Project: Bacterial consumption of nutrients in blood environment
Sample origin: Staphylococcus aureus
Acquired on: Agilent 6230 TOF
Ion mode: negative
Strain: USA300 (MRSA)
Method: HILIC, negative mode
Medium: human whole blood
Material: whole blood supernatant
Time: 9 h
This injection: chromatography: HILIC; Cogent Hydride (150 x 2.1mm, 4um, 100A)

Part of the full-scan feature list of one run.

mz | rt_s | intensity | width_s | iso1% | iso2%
177.946 | 1238 | 6.6e3 | 48 | - | -
317.940 | 1239 | 8.0e3 | 44 | - | -
252.933 | 1239 | 6.9e3 | 24 | - | -
209.968 | 1241 | 1.7e4 | 12 | - | -
284.944 | 1241 | 7.1e3 | 15 | - | -
1021.641 | 1242 | 1.2e4 | 13 | - | -
294.947 | 1242 | 7.6e3 | 12 | - | -
290.936 | 1243 | 1.1e4 | 31 | - | -
211.956 | 1243 | 9.2e3 | 16 | - | -
354.922 | 1243 | 9.1e3 | 38 | - | -
155.004 | 1244 | 2.8e4 | 24 | - | -
368.899 | 1244 | 1.4e4 | 214 | 24 | -
205.960 | 1244 | 7.6e3 | 56 | - | -
209.953 | 1245 | 1.8e4 | 45 | - | -
268.972 | 1245 | 6.1e3 | 10 | - | -
235.033 | 1245 | 6.1e3 | 24 | - | -
262.930 | 1246 | 1.1e4 | 85 | - | -
438.880 | 1246 | 1.1e4 | 311 | - | -
582.840 | 1246 | 6.9e3 | 22 | - | -
336.924 | 1247 | 6.2e3 | 19 | - | -
258.927 | 1247 | 6.0e3 | 7 | - | -
524.830 | 1248 | 6.5e3 | 20 | - | -
430.867 | 1249 | 1.3e4 | 5 | - | -
1038.001 | 1249 | 9.1e3 | 23 | - | -
422.860 | 1249 | 6.7e3 | 9 | - | -
342.993 | 1250 | 1.0e4 | 361 | - | -
211.962 | 1250 | 9.4e3 | 12 | - | -
424.887 | 1250 | 6.5e3 | 28 | - | -
209.933 | 1251 | 1.8e4 | 12 | - | -
414.887 | 1251 | 9.7e3 | 336 | - | -
312.906 | 1251 | 8.6e3 | 74 | - | -
318.931 | 1251 | 7.7e3 | 17 | - | -
338.903 | 1251 | 6.2e3 | 5 | - | -
234.918 | 1252 | 9.2e3 | 179 | - | -
294.945 | 1253 | 7.1e3 | 8 | - | -
468.861 | 1253 | 6.3e3 | 6 | - | -
195.934 | 1254 | 7.7e3 | 26 | - | -
236.947 | 1254 | 7.4e3 | 24 | - | -
446.878 | 1254 | 7.1e3 | 14 | - | -
155.004 | 1255 | 2.7e4 | 8 | - | -
231.954 | 1255 | 6.8e3 | 32 | - | -
422.852 | 1255 | 6.1e3 | 5 | - | -
190.934 | 1255 | 6.0e3 | 8 | - | -
1022.576 | 1256 | 8.9e3 | 8 | - | -
196.949 | 1257 | 1.2e4 | 7 | - | -
240.932 | 1257 | 1.1e4 | 36 | - | -
352.916 | 1257 | 1.0e4 | 51 | - | -
175.967 | 1257 | 6.3e3 | 15 | - | -
505.879 | 1258 | 6.3e3 | 34 | - | -
262.929 | 1259 | 8.5e3 | 8 | - | -
113.587 | 1259 | 6.6e3 | 4 | - | -
268.972 | 1260 | 6.0e3 | 9 | - | -
276.922 | 1262 | 7.5e3 | 9 | - | -
362.885 | 1263 | 1.5e4 | 17 | - | -
430.872 | 1263 | 1.1e4 | 15 | - | -
258.922 | 1264 | 8.3e3 | 17 | - | -
175.964 | 1264 | 7.5e3 | 25 | - | -
322.919 | 1264 | 6.5e3 | 21 | - | -
482.855 | 1264 | 6.2e3 | 23 | - | -
454.862 | 1265 | 7.3e3 | 28 | - | -
1037.995 | 1266 | 8.0e3 | 7 | - | -
486.864 | 1267 | 6.3e3 | 8 | - | -
128.975 | 1268 | 1.5e4 | 121 | - | -
290.931 | 1268 | 9.5e3 | 10 | - | -
214.025 | 1268 | 6.3e3 | 33 | - | -
524.835 | 1268 | 6.1e3 | 7 | - | -
231.956 | 1269 | 6.2e3 | 5 | - | -
468.864 | 1269 | 6.2e3 | 18 | - | -
212.957 | 1270 | 1.4e4 | 97 | - | -
276.925 | 1270 | 7.4e3 | 29 | - | -
240.931 | 1271 | 1.1e4 | 26 | - | -
360.888 | 1271 | 7.8e3 | 37 | - | -
446.878 | 1271 | 7.1e3 | 33 | - | -
582.844 | 1271 | 6.7e3 | 14 | - | -
252.933 | 1272 | 7.1e3 | 12 | - | -
231.954 | 1274 | 6.7e3 | 40 | - | -
534.856 | 1275 | 6.6e3 | 25 | - | -
284.944 | 1276 | 7.4e3 | 22 | - | -
312.909 | 1276 | 6.7e3 | 7 | - | -
338.903 | 1276 | 6.4e3 | 24 | - | -
90.136 | 1277 | 1.4e4 | 10 | - | -
209.933 | 1278 | 1.9e4 | 30 | - | -
252.931 | 1279 | 6.6e3 | 4 | - | -
356.912 | 1281 | 9.5e3 | 38 | - | -
240.933 | 1282 | 1.2e4 | 52 | - | -
1038.003 | 1282 | 9.8e3 | 44 | - | -
374.908 | 1282 | 7.3e3 | 33 | - | -
90.132 | 1283 | 1.5e4 | 29 | - | -
312.907 | 1283 | 7.5e3 | 34 | - | -
196.948 | 1284 | 1.0e4 | 29 | - | -
175.968 | 1286 | 6.7e3 | 9 | - | -
217.018 | 1286 | 6.5e3 | 56 | - | -
514.839 | 1286 | 6.1e3 | 11 | - | -
289.940 | 1287 | 9.4e3 | 49 | - | -
276.924 | 1287 | 7.6e3 | 37 | - | -
420.864 | 1287 | 6.2e3 | 12 | - | -
294.898 | 1288 | 8.9e3 | 13 | - | -
294.946 | 1288 | 8.1e3 | 13 | - | -
524.830 | 1288 | 7.0e3 | 53 | - | -
505.881 | 1288 | 6.9e3 | 89 | - | -
150.946 | 1288 | 6.1e3 | 141 | - | -
468.868 | 1288 | 6.0e3 | 14 | - | -
196.944 | 1289 | 1.2e4 | 76 | - | -
456.876 | 1289 | 6.8e3 | 41 | - | -
290.935 | 1290 | 1.2e4 | 54 | - | -
236.947 | 1290 | 7.2e3 | 17 | - | -
452.855 | 1291 | 7.3e3 | 29 | - | -
454.859 | 1291 | 7.0e3 | 62 | - | -
335.930 | 1291 | 6.1e3 | 5 | - | -
155.006 | 1292 | 2.8e4 | 34 | - | -
582.848 | 1292 | 7.4e3 | 20 | - | -
216.021 | 1293 | 8.5e3 | 283 | - | -
195.940 | 1293 | 7.4e3 | 12 | - | -
175.964 | 1293 | 7.3e3 | 16 | - | -
281.005 | 1294 | 1.3e4 | 44 | - | -
236.951 | 1294 | 6.9e3 | 8 | - | -
484.869 | 1294 | 6.9e3 | 40 | - | -
443.899 | 1294 | 6.2e3 | 45 | - | -
528.844 | 1295 | 6.1e3 | 27 | - | -
262.931 | 1296 | 1.1e4 | 70 | - | -
291.001 | 1296 | 6.3e3 | 20 | - | -
362.883 | 1297 | 1.6e4 | 10 | - | -
440.878 | 1297 | 9.8e3 | 277 | - | -
466.872 | 1297 | 7.0e3 | 19 | - | -
322.918 | 1297 | 6.1e3 | 8 | - | -
212.960 | 1298 | 1.3e4 | 21 | - | -
476.860 | 1299 | 6.0e3 | 21 | - | -
1035.817 | 1300 | 8.5e3 | 7 | - | -
582.847 | 1300 | 6.8e3 | 22 | - | -
422.858 | 1300 | 6.8e3 | 47 | - | -
250.962 | 1302 | 1.0e4 | 77 | - | -
506.868 | 1302 | 9.1e3 | 74 | - | -
116.956 | 1302 | 8.3e3 | 58 | - | -
236.947 | 1302 | 7.7e3 | 13 | - | -
258.922 | 1302 | 7.7e3 | 32 | - | -
268.968 | 1302 | 7.1e3 | 16 | - | -
524.820 | 1303 | 6.1e3 | 7 | - | -
283.002 | 1304 | 8.5e3 | 51 | - | -
195.935 | 1304 | 7.8e3 | 14 | - | -
460.866 | 1304 | 6.9e3 | 8 | - | -
90.133 | 1305 | 1.4e4 | 4 | - | -
486.868 | 1305 | 7.8e3 | 37 | - | -
1021.610 | 1306 | 1.3e4 | 7 | - | -
354.918 | 1306 | 8.3e3 | 14 | - | -
282.940 | 1307 | 1.4e4 | 302 | - | -
211.957 | 1307 | 1.0e4 | 21 | - | -
398.904 | 1307 | 8.0e3 | 210 | - | -
284.943 | 1308 | 7.8e3 | 12 | - | -
352.916 | 1308 | 7.6e3 | 15 | - | -
456.876 | 1308 | 7.1e3 | 32 | - | -
424.887 | 1308 | 6.4e3 | 21 | - | -
489.888 | 1310 | 8.7e3 | 230 | - | -
490.878 | 1311 | 9.0e3 | 95 | - | -
446.876 | 1311 | 6.8e3 | 14 | - | -
252.934 | 1311 | 6.4e3 | 13 | - | -
111.866 | 1313 | 1.2e4 | 13 | - | -
524.823 | 1314 | 6.3e3 | 16 | - | -
362.885 | 1315 | 1.8e4 | 68 | - | -
322.925 | 1316 | 6.8e3 | 14 | - | -
338.898 | 1316 | 6.7e3 | 10 | - | -
506.863 | 1317 | 8.2e3 | 5 | - | -
530.834 | 1317 | 6.5e3 | 16 | - | -
211.952 | 1318 | 9.3e3 | 17 | - | -
175.964 | 1318 | 8.2e3 | 75 | - | -
206.959 | 1318 | 7.4e3 | 72 | - | -
590.811 | 1318 | 7.0e3 | 12 | - | -
424.892 | 1318 | 6.8e3 | 9 | - | -
407.900 | 1318 | 5.9e3 | 32 | - | -
111.863 | 1319 | 1.2e4 | 9 | - | -
281.006 | 1319 | 1.0e4 | 15 | - | -
308.923 | 1319 | 8.2e3 | 42 | - | -
422.856 | 1319 | 6.5e3 | 10 | - | -
306.924 | 1320 | 8.7e3 | 150 | - | -
284.947 | 1320 | 7.5e3 | 8 | - | -
258.925 | 1320 | 6.2e3 | 9 | - | -
240.932 | 1321 | 1.1e4 | 78 | - | -
522.828 | 1321 | 8.3e3 | 6 | - | -
318.930 | 1321 | 7.7e3 | 13 | - | -
338.903 | 1321 | 6.2e3 | 11 | - | -
452.859 | 1322 | 7.2e3 | 37 | - | -
582.837 | 1323 | 6.6e3 | 13 | - | -
262.930 | 1324 | 1.0e4 | 25 | - | -
258.919 | 1324 | 8.1e3 | 8 | - | -
318.934 | 1324 | 7.7e3 | 63 | - | -
600.811 | 1324 | 6.8e3 | 47 | - | -
236.949 | 1325 | 8.2e3 | 76 | - | -
456.881 | 1325 | 7.0e3 | 22 | - | -
532.830 | 1325 | 6.7e3 | 17 | - | -
116.955 | 1325 | 6.3e3 | 19 | - | -
209.933 | 1326 | 1.8e4 | 11 | - | -
500.853 | 1326 | 7.7e3 | 61 | - | -
446.882 | 1326 | 7.0e3 | 16 | - | -
482.855 | 1326 | 6.1e3 | 17 | - | -
474.880 | 1327 | 8.1e3 | 73 | - | -
396.910 | 1327 | 7.8e3 | 48 | - | -
312.906 | 1327 | 7.8e3 | 25 | - | -
195.936 | 1327 | 6.5e3 | 5 | - | -
484.865 | 1327 | 6.1e3 | 13 | - | -
209.969 | 1328 | 1.9e4 | 11 | - | -
344.912 | 1328 | 6.2e3 | 75 | - | -
